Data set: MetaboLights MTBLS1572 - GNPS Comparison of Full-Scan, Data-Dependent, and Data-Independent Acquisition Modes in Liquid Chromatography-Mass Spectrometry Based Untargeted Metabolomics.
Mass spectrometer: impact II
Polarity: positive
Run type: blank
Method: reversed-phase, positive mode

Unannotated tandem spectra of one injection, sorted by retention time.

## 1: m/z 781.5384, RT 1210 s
 m/z (Th)    I(rel)
-------------------
   86.097        34
  184.073      1000
  185.077        36

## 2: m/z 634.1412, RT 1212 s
 m/z (Th)    I(rel)
-------------------
   73.047       110
  223.064        45
  225.062        48
  357.068        58
  358.069        51
  372.103        49
  373.100        83
  374.097        73
  375.098        36
  634.150      1000

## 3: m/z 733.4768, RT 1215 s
 m/z (Th)    I(rel)
-------------------
   81.070        71
  134.982       833
  597.491       104
  599.502       137
  601.517       103
  619.470       223
  620.475       102
  621.484       168
  731.461      1000
  733.476       650

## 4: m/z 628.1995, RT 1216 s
 m/z (Th)    I(rel)
-------------------
   73.047       670
  223.064       478
  281.051       179
  285.010       212
  299.061       244
  355.071       566
  371.101      1000
  372.102       299
  373.100       200
  445.120       223

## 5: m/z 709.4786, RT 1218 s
 m/z (Th)    I(rel)
-------------------
   67.054       107
   81.070       113
   95.086       155
  134.982       197
  597.487      1000
  598.490       345
  599.501       574
  600.507       171
  707.462       277
  709.477       196

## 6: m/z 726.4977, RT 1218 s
 m/z (Th)    I(rel)
-------------------
   81.070        85
   95.086        70
  123.117        39
  169.026        57
  263.237        53
  337.274        39
  597.488      1000
  598.492       380
  599.502       607
  600.507       188

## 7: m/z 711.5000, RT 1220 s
 m/z (Th)    I(rel)
-------------------
   67.055       123
   81.070       149
   95.086       192
  134.982        96
  585.487        95
  597.487      1000
  598.491       423
  599.502       589
  600.506       264
  709.477       237

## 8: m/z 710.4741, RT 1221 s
 m/z (Th)    I(rel)
-------------------
   81.070       151
   95.085       183
  121.101       121
  134.982       212
  597.487      1000
  598.492       507
  599.503       691
  600.505       269
  708.465       144
  710.484       158

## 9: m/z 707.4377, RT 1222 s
 m/z (Th)    I(rel)
-------------------
   81.070       132
   95.086       200
  109.101        99
  134.982       246
  169.026       107
  575.503       240
  576.507       235
  597.487      1000
  598.492       401
  599.504       281

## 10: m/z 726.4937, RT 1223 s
 m/z (Th)    I(rel)
-------------------
   93.070        52
   95.086        78
  109.102        48
  121.102        48
  169.027        70
  263.237        48
  597.488      1000
  598.492       392
  599.502       527
  600.507       202

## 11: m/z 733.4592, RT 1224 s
 m/z (Th)    I(rel)
-------------------
   95.086        68
  134.982       814
  453.237        98
  597.492       149
  599.508       104
  601.512       133
  619.470       247
  620.474       125
  621.485       183
  731.459      1000

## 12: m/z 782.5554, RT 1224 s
 m/z (Th)    I(rel)
-------------------
   86.097        31
  184.073      1000
  185.077        48
  780.552       161

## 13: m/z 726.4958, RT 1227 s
 m/z (Th)    I(rel)
-------------------
   81.070        55
   95.086       101
  109.102        51
  121.102        49
  169.026        65
  263.237        62
  597.488      1000
  598.492       380
  599.503       544
  600.507       163

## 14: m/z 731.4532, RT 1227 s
 m/z (Th)    I(rel)
-------------------
  134.982       638
  597.487       102
  599.503       625
  600.506       479
  601.514       144
  619.470       179
  620.474        83
  621.482       127
  729.444       141
  731.461      1000

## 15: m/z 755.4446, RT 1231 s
 m/z (Th)    I(rel)
-------------------
  184.074      1000
  475.217        56
  753.443       453

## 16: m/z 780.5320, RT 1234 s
 m/z (Th)    I(rel)
-------------------
   86.097        47
  184.074      1000
  185.078        33

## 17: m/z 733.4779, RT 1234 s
 m/z (Th)    I(rel)
-------------------
   95.085        61
  134.982       773
  597.489       166
  599.498       106
  619.468       221
  620.478       127
  621.485       164
  622.491        58
  731.460      1000
  733.476       586

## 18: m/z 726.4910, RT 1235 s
 m/z (Th)    I(rel)
-------------------
   81.070        70
   95.086        90
  109.101        49
  121.102        70
  169.026        60
  263.236        49
  597.488      1000
  598.492       469
  599.503       496
  600.508       166

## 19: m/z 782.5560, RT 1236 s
 m/z (Th)    I(rel)
-------------------
  184.073      1000
  185.077        72
  780.553       153
  782.567       217

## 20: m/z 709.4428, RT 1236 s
 m/z (Th)    I(rel)
-------------------
   67.054       128
   81.070       100
   95.086       174
  134.982       447
  595.466        99
  597.488      1000
  598.492       434
  599.501       539
  600.505       185
  707.463       428

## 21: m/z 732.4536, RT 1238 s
 m/z (Th)    I(rel)
-------------------
   81.070        98
  134.982      1000
  597.488       164
  599.502       150
  600.507       334
  601.512       198
  619.470       298
  620.474       165
  621.482       207
  732.464       621

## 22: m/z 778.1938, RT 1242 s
 m/z (Th)    I(rel)
-------------------
   86.096        36
  184.074      1000
  185.075        30
  223.064        78
  281.050        35
  299.060        73
  355.070       107
  356.070        44
  371.102        89
  429.090        38

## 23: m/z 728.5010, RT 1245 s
 m/z (Th)    I(rel)
-------------------
   81.070        74
   95.086       104
  134.982       179
  169.027        77
  597.488      1000
  598.492       474
  599.503       621
  600.508       225
  601.513        68
  619.470        81

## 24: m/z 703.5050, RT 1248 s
 m/z (Th)    I(rel)
-------------------
   71.086        55
   81.070        66
   95.086        96
  109.101        53
  134.982        92
  169.026        63
  573.487      1000
  574.490       399
  575.502       776
  576.505       258

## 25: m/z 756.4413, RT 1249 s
 m/z (Th)    I(rel)
-------------------
  184.074      1000
  185.078        48
  325.211        53
  475.217        54
  753.446       221
  754.445       287

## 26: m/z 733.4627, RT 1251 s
 m/z (Th)    I(rel)
-------------------
  134.982       785
  597.487       136
  598.491        70
  599.503       110
  601.512        69
  619.468       173
  620.473        91
  621.484       139
  622.485        59
  731.461      1000

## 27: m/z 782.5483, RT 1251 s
 m/z (Th)    I(rel)
-------------------
  184.074      1000
  185.077        55
  780.554       122

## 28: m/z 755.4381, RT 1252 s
 m/z (Th)    I(rel)
-------------------
  184.074      1000
  185.078        60
  325.212        56
  453.238        49
  475.220        73
  753.445       782

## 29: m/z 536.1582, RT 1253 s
 m/z (Th)    I(rel)
-------------------
   73.047       715
  147.066       390
  149.045       570
  167.056       297
  281.052       866
  299.062      1000
  503.108       760
  504.109       334
  505.107       271
  519.139       370

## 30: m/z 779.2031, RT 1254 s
 m/z (Th)    I(rel)
-------------------
   86.097        33
  184.074      1000
  185.077        44
  223.064        48
  355.069       131
  356.073        49
  371.102        79
  372.100        30
  429.089        61

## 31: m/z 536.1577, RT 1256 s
 m/z (Th)    I(rel)
-------------------
   73.047       884
  147.066       514
  149.045       777
  167.056       322
  281.051       802
  299.062      1000
  503.107       886
  504.108       359
  519.139       501
  536.165       350

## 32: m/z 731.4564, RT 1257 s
 m/z (Th)    I(rel)
-------------------
  134.982       735
  597.486       121
  599.503       532
  600.507       434
  601.513       114
  619.469       224
  620.473       109
  621.483       104
  729.444       170
  731.462      1000

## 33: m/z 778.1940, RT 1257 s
 m/z (Th)    I(rel)
-------------------
   86.097        40
  146.982        37
  184.074      1000
  223.064        61
  299.061        37
  355.069       214
  356.071        55
  357.065        35
  371.102       142
  429.088        64

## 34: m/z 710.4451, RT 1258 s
 m/z (Th)    I(rel)
-------------------
   67.055       139
   81.070       198
   95.086       228
  134.982       466
  597.488      1000
  598.490       457
  599.505       576
  600.505       247
  707.463       225
  708.468       274

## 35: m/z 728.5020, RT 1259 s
 m/z (Th)    I(rel)
-------------------
   95.086        92
  109.102        65
  134.982       175
  169.027        72
  597.488      1000
  598.492       399
  599.503       689
  600.507       243
  601.514        63
  619.469        85

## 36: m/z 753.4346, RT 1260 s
 m/z (Th)    I(rel)
-------------------
  184.074       385
  325.211        59
  475.220        92
  753.443      1000

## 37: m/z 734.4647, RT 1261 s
 m/z (Th)    I(rel)
-------------------
  134.982      1000
  597.486        77
  598.489        83
  599.503       145
  619.470       117
  620.472       146
  621.483       234
  622.489       113
  731.461       578
  732.466       684

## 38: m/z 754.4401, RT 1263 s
 m/z (Th)    I(rel)
-------------------
  156.965        88
  184.074      1000
  323.195       101
  325.213       160
  475.218       142
  754.448       713

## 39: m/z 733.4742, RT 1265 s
 m/z (Th)    I(rel)
-------------------
   95.086        76
  134.982       814
  597.489       157
  599.502       119
  601.513        83
  619.471       184
  620.476        90
  621.485       172
  731.462      1000
  733.479       547

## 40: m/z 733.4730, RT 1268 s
 m/z (Th)    I(rel)
-------------------
   95.086        69
  134.982       760
  597.488       136
  599.502       107
  601.512        63
  619.471       177
  620.471        86
  621.483       127
  731.461      1000
  733.476       554

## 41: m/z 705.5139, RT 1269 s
 m/z (Th)    I(rel)
-------------------
   81.070       142
   95.085       160
  109.101       138
  134.982       340
  573.488       471
  574.492       495
  575.502      1000
  576.508       525
  595.467       145
  597.485       427

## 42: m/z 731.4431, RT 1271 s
 m/z (Th)    I(rel)
-------------------
   95.086       105
  134.982      1000
  597.487       224
  599.501       809
  600.505       633
  601.511       181
  619.469       278
  620.472       106
  621.483       158
  729.441       250

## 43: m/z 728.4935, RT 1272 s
 m/z (Th)    I(rel)
-------------------
   81.070        77
   95.086       113
  121.101        68
  134.982       184
  169.026        66
  597.487      1000
  598.491       399
  599.502       639
  600.506       249
  619.471        79

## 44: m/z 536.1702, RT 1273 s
 m/z (Th)    I(rel)
-------------------
   73.047       729
  147.066       403
  149.045       603
  167.056       374
  281.051       925
  299.062      1000
  503.108       913
  504.109       373
  519.140       445
  536.165       325

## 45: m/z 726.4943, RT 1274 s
 m/z (Th)    I(rel)
-------------------
   81.070        54
   95.086        80
  109.101        46
  121.101        58
  123.117        41
  169.026        71
  597.487      1000
  598.491       461
  599.501       563
  600.506       177

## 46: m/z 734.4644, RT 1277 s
 m/z (Th)    I(rel)
-------------------
   95.086       101
  134.982      1000
  597.488       110
  599.503       147
  619.471       148
  620.478       163
  621.490       268
  622.485       108
  731.461       702
  732.465       864

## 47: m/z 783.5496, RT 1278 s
 m/z (Th)    I(rel)
-------------------
   86.096        33
  184.074      1000
  185.077        56
  780.552        67
  781.557        53

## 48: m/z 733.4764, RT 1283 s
 m/z (Th)    I(rel)
-------------------
   95.086        81
  134.982       809
  597.490       148
  599.505       103
  601.515        76
  619.471       199
  620.474       112
  621.485       140
  731.461      1000
  733.478       603

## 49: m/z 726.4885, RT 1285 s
 m/z (Th)    I(rel)
-------------------
   81.070        53
   95.086        89
  109.101        51
  121.101        50
  169.026        53
  263.238        43
  597.489      1000
  598.492       371
  599.503       542
  600.507       197

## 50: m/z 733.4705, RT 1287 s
 m/z (Th)    I(rel)
-------------------
   46.065       138
  134.982       761
  597.488       123
  599.504        79
  601.511        86
  619.470       238
  620.472       113
  621.483       149
  731.462      1000
  733.474       554

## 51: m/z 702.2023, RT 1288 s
 m/z (Th)    I(rel)
-------------------
   73.047       497
  223.064       763
  281.050       291
  299.062       286
  355.070      1000
  356.071       303
  371.101       927
  372.103       349
  429.089       351
  445.120       664

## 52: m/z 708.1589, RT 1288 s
 m/z (Th)    I(rel)
-------------------
   73.047       525
  134.982       832
  357.068       467
  358.068       354
  373.098       480
  374.099       407
  576.507       345
  597.488      1000
  598.492       426
  599.502       455

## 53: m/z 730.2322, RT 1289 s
 m/z (Th)    I(rel)
-------------------
   46.065      1000
   81.070        95
   95.086        66
  134.982       444
  597.489       135
  598.492       435
  599.504       876
  600.507       311
  601.514        94
  619.471       153

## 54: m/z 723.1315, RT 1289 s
 m/z (Th)    I(rel)
-------------------
   81.070        36
   95.086        44
  109.101        40
  121.102        46
  135.117        35
  169.027        32
  597.488      1000
  598.493       188
  599.505        47
  709.479        32

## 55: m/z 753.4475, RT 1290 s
 m/z (Th)    I(rel)
-------------------
   69.045       245
  156.963        54
  184.074       203
  325.212       100
  475.218        58
  751.178        90
  753.443      1000

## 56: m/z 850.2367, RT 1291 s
 m/z (Th)    I(rel)
-------------------
  223.063       169
  355.070      1000
  356.071       305
  357.067       177
  359.027       218
  371.101       738
  372.103       218
  429.089       279
  445.119       305
  850.248       294

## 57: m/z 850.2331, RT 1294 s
 m/z (Th)    I(rel)
-------------------
  223.065       216
  281.052       174
  299.063       169
  355.070      1000
  356.071       323
  357.069       180
  371.101       621
  372.103       217
  429.089       286
  445.120       305

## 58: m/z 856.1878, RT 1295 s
 m/z (Th)    I(rel)
-------------------
  355.069       525
  356.069       729
  357.067      1000
  358.068       524
  371.102       491
  372.101       436
  373.099       671
  441.297       702
  853.251       629
  854.245       426

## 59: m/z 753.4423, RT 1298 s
 m/z (Th)    I(rel)
-------------------
  156.965        47
  184.073       196
  325.212        62
  473.205        47
  475.222        64
  753.445      1000

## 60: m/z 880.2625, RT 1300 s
 m/z (Th)    I(rel)
-------------------
   46.065      1000
   47.068        35
  878.280       250

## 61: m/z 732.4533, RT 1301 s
 m/z (Th)    I(rel)
-------------------
   95.086        90
  134.982      1000
  597.487       170
  599.501       150
  600.508       312
  601.513       204
  619.469       238
  620.472       109
  621.483       212
  732.464       597

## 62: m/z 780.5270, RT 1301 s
 m/z (Th)    I(rel)
-------------------
  146.981        32
  184.074      1000
  185.077        58
  778.548        34

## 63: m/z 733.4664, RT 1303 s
 m/z (Th)    I(rel)
-------------------
   95.086        64
  134.982       759
  597.490       124
  599.500        85
  601.515        80
  619.473       185
  620.472        85
  621.485       135
  731.461      1000
  733.475       587

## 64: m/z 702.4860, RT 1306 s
 m/z (Th)    I(rel)
-------------------
   57.070        61
   71.086        47
   81.070        63
   95.086       107
  169.027        66
  355.070        65
  573.487      1000
  574.492       294
  575.503       586
  576.505       219

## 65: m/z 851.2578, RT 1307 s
 m/z (Th)    I(rel)
-------------------
   73.047       179
  223.064       229
  355.069      1000
  356.071       302
  357.067       172
  371.101       552
  372.101       234
  429.089       240
  445.119       295
  851.250       217

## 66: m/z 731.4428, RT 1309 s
 m/z (Th)    I(rel)
-------------------
   81.070       131
  134.982      1000
  597.487       232
  599.502       996
  600.509       700
  601.513       227
  619.468       284
  620.473       136
  621.487       161
  729.445       249

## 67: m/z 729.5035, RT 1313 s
 m/z (Th)    I(rel)
-------------------
   81.070       118
   95.086       152
  134.982       481
  169.027        90
  597.488       616
  598.491       674
  599.502      1000
  600.506       423
  601.511        95
  619.470       158

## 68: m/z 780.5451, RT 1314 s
 m/z (Th)    I(rel)
-------------------
   86.097        40
  184.074      1000
  185.077        80
  778.541        32
  780.549       118

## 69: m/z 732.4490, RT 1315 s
 m/z (Th)    I(rel)
-------------------
   95.085        91
  134.982      1000
  597.487       137
  599.505       143
  600.506       357
  601.513       185
  619.471       279
  620.473       155
  621.485       204
  730.450       104

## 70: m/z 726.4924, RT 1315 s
 m/z (Th)    I(rel)
-------------------
   81.070        74
   95.086        98
  109.101        64
  121.101        76
  169.026        72
  263.237        49
  597.487      1000
  598.491       490
  599.501       611
  600.506       210

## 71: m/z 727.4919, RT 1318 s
 m/z (Th)    I(rel)
-------------------
   81.070        78
   95.086       103
  121.101        66
  134.982        86
  263.236        61
  597.487      1000
  598.490       460
  599.501       613
  600.507       217
  601.511        73

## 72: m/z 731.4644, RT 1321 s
 m/z (Th)    I(rel)
-------------------
  134.982       684
  597.488       100
  599.503       618
  600.506       490
  601.512       174
  619.471       194
  620.472        92
  621.484       109
  729.446       164
  731.462      1000

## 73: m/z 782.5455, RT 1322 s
 m/z (Th)    I(rel)
-------------------
  184.074      1000
  185.076        71
  780.556       110

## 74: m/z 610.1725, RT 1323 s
 m/z (Th)    I(rel)
-------------------
   73.047      1000
   91.057       207
  149.045       275
  221.085       234
  239.095       187
  281.050       224
  285.009       277
  299.061       259
  355.070       932
  356.069       255

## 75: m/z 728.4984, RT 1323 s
 m/z (Th)    I(rel)
-------------------
   81.070        88
   95.086       123
  134.982       192
  169.026        81
  263.237        64
  597.488      1000
  598.491       460
  599.502       692
  600.505       264
  619.469        86

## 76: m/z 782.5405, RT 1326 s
 m/z (Th)    I(rel)
-------------------
  184.074      1000
  185.076        42
  780.556       119

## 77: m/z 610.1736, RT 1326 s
 m/z (Th)    I(rel)
-------------------
   73.047       808
   91.058       245
  149.045       193
  239.094       240
  281.051       241
  285.009       176
  299.062       311
  355.069      1000
  356.070       303
  357.068       175

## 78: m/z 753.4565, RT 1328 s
 m/z (Th)    I(rel)
-------------------
  184.074      1000
  325.209       445
  475.218       499

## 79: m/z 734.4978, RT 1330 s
 m/z (Th)    I(rel)
-------------------
   95.086        93
  134.982      1000
  598.493       113
  599.502       141
  619.474       108
  620.470       134
  621.485       288
  622.487        98
  731.463       546
  732.465       800

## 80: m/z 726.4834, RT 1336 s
 m/z (Th)    I(rel)
-------------------
   81.070        68
   95.086       101
  121.101        53
  123.117        50
  169.026        46
  263.236        49
  597.488      1000
  598.490       392
  599.502       628
  600.507       205

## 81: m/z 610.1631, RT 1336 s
 m/z (Th)    I(rel)
-------------------
   73.047       866
   91.058       220
  149.045       312
  221.084       319
  239.095       217
  285.009       228
  299.061       416
  355.070      1000
  356.071       307
  357.067       247

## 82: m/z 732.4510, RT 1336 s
 m/z (Th)    I(rel)
-------------------
   95.086       111
  134.982      1000
  597.490       145
  599.504       127
  600.505       392
  601.511       216
  619.469       220
  620.472       122
  621.487       225
  730.447       105

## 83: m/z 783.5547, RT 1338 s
 m/z (Th)    I(rel)
-------------------
  184.074      1000
  185.077        57
  780.555        74
  781.189        41
  781.558        50

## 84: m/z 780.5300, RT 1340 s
 m/z (Th)    I(rel)
-------------------
   86.096        37
  146.982        43
  184.073      1000
  185.077        46

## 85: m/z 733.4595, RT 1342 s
 m/z (Th)    I(rel)
-------------------
  134.982       801
  597.487       112
  599.503       129
  600.505        69
  601.511       118
  619.469       213
  620.476       105
  621.483       163
  622.488        72
  731.460      1000

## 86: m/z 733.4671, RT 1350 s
 m/z (Th)    I(rel)
-------------------
  134.982       969
  597.487       121
  599.501       170
  601.512       108
  619.470       252
  620.473        89
  621.484       196
  622.490       109
  731.461      1000
  733.475       746

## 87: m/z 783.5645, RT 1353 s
 m/z (Th)    I(rel)
-------------------
  184.074      1000
  780.556        51
  781.557        63
  783.573       150

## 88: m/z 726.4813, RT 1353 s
 m/z (Th)    I(rel)
-------------------
   81.070        71
   95.086       106
  109.101        67
  123.117        53
  169.026        61
  263.237        51
  597.488      1000
  598.491       399
  599.502       726
  600.506       232

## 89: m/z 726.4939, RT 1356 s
 m/z (Th)    I(rel)
-------------------
   81.070        67
   95.086        92
  109.102        61
  121.102        48
  169.026        71
  263.237        56
  597.487      1000
  598.493       406
  599.502       833
  600.506       308

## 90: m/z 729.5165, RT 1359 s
 m/z (Th)    I(rel)
-------------------
   81.070        74
   95.086       121
  134.982       302
  263.237        86
  597.488       422
  598.491       455
  599.503      1000
  600.507       411
  601.514       134
  619.468       121

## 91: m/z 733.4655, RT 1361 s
 m/z (Th)    I(rel)
-------------------
   95.085        98
  134.982      1000
  597.485       109
  599.503       115
  601.515       120
  619.468       243
  620.473        82
  621.484       195
  731.461       938
  733.476       958

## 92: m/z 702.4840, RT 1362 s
 m/z (Th)    I(rel)
-------------------
   57.070        47
   81.070        57
   83.085        47
   95.086        69
  109.101        56
  169.026        69
  573.487      1000
  574.490       389
  575.501       599
  576.507       182

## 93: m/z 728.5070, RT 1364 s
 m/z (Th)    I(rel)
-------------------
   81.070        88
   95.086       108
  109.101        82
  134.982       178
  169.026       102
  597.486       954
  598.491       468
  599.502      1000
  600.505       410
  601.509       105

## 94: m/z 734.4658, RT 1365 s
 m/z (Th)    I(rel)
-------------------
  134.982      1000
  597.486        78
  599.503       181
  600.506        93
  619.471       126
  620.476       118
  621.483       286
  622.488       154
  731.465       439
  732.465       641

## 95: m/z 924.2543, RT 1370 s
 m/z (Th)    I(rel)
-------------------
  223.064       240
  355.070      1000
  356.071       343
  357.067       229
  359.029       195
  371.102       897
  372.103       281
  429.089       433
  430.089       249
  445.121       337

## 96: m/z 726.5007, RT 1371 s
 m/z (Th)    I(rel)
-------------------
   81.070        90
   95.086        91
  121.102        68
  169.026        69
  597.489      1000
  598.491       445
  599.503       968
  600.507       324
  685.436       123
  686.439        62

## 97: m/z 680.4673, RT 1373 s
 m/z (Th)    I(rel)
-------------------
  439.206        61
  495.266       397
  496.271       117
  551.328       414
  552.333       154
  607.392       246
  608.394       100
  663.455      1000
  664.458       436
  665.460       128

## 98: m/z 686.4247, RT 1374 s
 m/z (Th)    I(rel)
-------------------
   71.086       243
   95.085       358
  559.471      1000
  560.479       320
  573.488       820
  574.492       404
  575.503       731
  576.509       216
  616.499       180

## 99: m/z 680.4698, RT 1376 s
 m/z (Th)    I(rel)
-------------------
  439.203        44
  495.266       375
  496.271       102
  551.329       505
  552.332       159
  607.392       262
  608.395       100
  663.454      1000
  664.458       502
  665.461       123

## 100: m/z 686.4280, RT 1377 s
 m/z (Th)    I(rel)
-------------------
   71.085       179
  559.473       983
  560.478       315
  561.486       234
  573.488      1000
  574.493       507
  575.504       597
  576.506       268
  616.500       231
